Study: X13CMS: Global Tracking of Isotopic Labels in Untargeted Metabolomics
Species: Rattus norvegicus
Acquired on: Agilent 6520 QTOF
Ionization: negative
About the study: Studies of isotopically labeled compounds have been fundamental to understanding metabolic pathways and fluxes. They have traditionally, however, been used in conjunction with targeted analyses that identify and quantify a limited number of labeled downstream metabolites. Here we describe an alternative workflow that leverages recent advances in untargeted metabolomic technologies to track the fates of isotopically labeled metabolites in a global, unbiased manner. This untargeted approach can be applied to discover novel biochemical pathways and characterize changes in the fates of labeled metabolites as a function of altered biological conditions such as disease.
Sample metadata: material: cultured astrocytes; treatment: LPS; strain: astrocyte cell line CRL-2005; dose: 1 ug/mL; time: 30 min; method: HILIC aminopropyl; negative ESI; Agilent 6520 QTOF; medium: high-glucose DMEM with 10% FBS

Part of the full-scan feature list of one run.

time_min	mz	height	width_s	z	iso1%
40.60	338.063	3.6e3	24	-	-
40.64	232.973	2.2e3	40	-	-
40.68	333.088	1.0e4	24	1	19
40.70	255.111	4.7e3	25	-	-
40.71	587.127	3.2e3	23	1	31
40.71	334.091	2.5e3	12	-	-
40.73	368.034	3.4e3	23	-	-
40.75	347.055	5.9e3	22	-	-
40.82	114.998	2.3e3	10	-	-
40.85	196.911	2.3e3	17	-	-
40.90	272.881	7.0e3	55	-	-
40.90	115.000	2.3e3	14	-	-
40.95	116.928	8.1e3	51	-	-
40.98	100.985	6.1e3	67	-	-
41.00	154.946	5.0e3	64	-	-
41.03	121.029	4.2e3	27	-	-
41.04	232.973	2.4e3	38	-	-
41.06	116.958	5.7e3	61	-	-
41.06	173.956	3.8e3	62	-	-
41.06	113.020	2.5e3	6	-	-
41.06	122.967	2.3e3	56	-	-
41.09	232.922	5.0e3	55	-	-
41.10	134.972	6.3e3	67	-	-
41.15	176.981	6.7e3	72	-	-
41.17	179.044	2.4e3	38	-	-
41.18	113.020	2.5e3	11	-	-
41.23	137.021	2.3e3	31	-	-
41.25	236.022	2.5e3	8	-	-
41.26	88.987	5.0e3	8	-	-
41.26	195.905	4.6e3	60	-	-
41.28	236.020	2.5e3	7	-	-
41.29	330.896	3.9e3	7	-	-
41.35	352.853	3.0e3	9	-	-
41.40	214.937	5.4e3	64	-	-
41.42	178.882	2.9e3	9	-	-
41.48	178.970	9.4e3	48	-	-
41.48	118.950	5.9e3	63	-	-
41.51	198.916	5.6e3	36	-	-
41.53	330.885	4.1e3	16	-	-
41.53	334.875	2.9e3	31	-	-
41.53	113.020	2.5e3	6	-	-
41.54	428.852	2.6e3	23	-	-
41.56	254.913	6.0e3	35	-	-
41.56	291.029	2.5e3	78	-	-
41.56	197.894	2.4e3	37	-	-
41.57	412.878	1.1e4	21	-	-
41.57	112.936	7.5e3	32	-	-
41.57	98.972	4.0e3	36	-	-
41.57	434.853	3.1e3	28	-	-
41.59	336.883	3.5e3	33	-	-
41.62	232.903	4.2e3	28	-	-
41.62	178.883	3.3e3	42	-	-
41.65	175.945	4.0e3	51	-	-
41.76	179.046	2.6e3	36	-	-
41.79	588.068	3.8e3	12	-	-
41.81	588.070	3.6e3	22	-	-
41.86	352.853	2.8e3	6	-	-
41.87	604.063	3.1e3	22	-	-
41.95	312.889	7.8e3	28	-	-
41.95	274.875	4.9e3	16	-	-
41.98	136.961	3.2e3	59	-	-
42.00	386.030	2.6e3	24	-	-
42.01	232.915	3.0e3	8	-	-
42.03	234.912	7.4e3	77	-	-
42.03	330.897	6.3e3	27	-	-
42.03	390.866	3.0e3	25	-	-
42.03	408.875	3.0e3	26	-	-
42.08	88.988	4.3e3	45	-	-
42.09	190.016	3.2e3	52	-	-
42.09	191.019	2.4e3	60	-	-
42.25	112.041	3.5e3	53	-	-
42.33	179.048	2.5e3	38	-	-
42.39	649.093	7.6e3	35	1	32
42.40	731.096	6.4e3	34	-	-
42.40	272.086	2.4e3	35	-	-
42.43	711.107	2.6e3	31	-	-
42.45	655.101	4.5e3	41	1	30
42.48	316.057	2.8e3	35	-	-
42.48	306.566	2.7e3	36	-	-
42.65	195.904	5.0e3	66	-	-
42.68	208.933	3.0e3	37	-	-
42.70	272.881	6.7e3	45	-	-
42.75	116.928	6.1e3	68	-	-
42.90	196.918	2.4e3	12	-	-
42.94	113.020	2.6e3	8	-	-
43.01	247.041	3.0e3	74	-	-
43.11	232.971	3.5e3	79	-	-
43.29	113.020	2.6e3	7	-	-
43.34	362.047	6.0e3	29	-	-
43.40	194.905	7.3e3	30	-	-
43.45	194.933	4.7e3	35	-	-
43.89	113.021	2.5e3	23	-	-
44.14	261.069	3.4e3	29	-	-
44.15	247.049	3.9e3	17	-	-
44.30	248.038	2.3e3	22	-	-
44.34	232.969	3.5e3	7	-	-
44.37	113.020	2.7e3	22	-	-
44.51	232.972	3.7e3	81	-	-
44.67	221.055	2.2e3	81	-	-
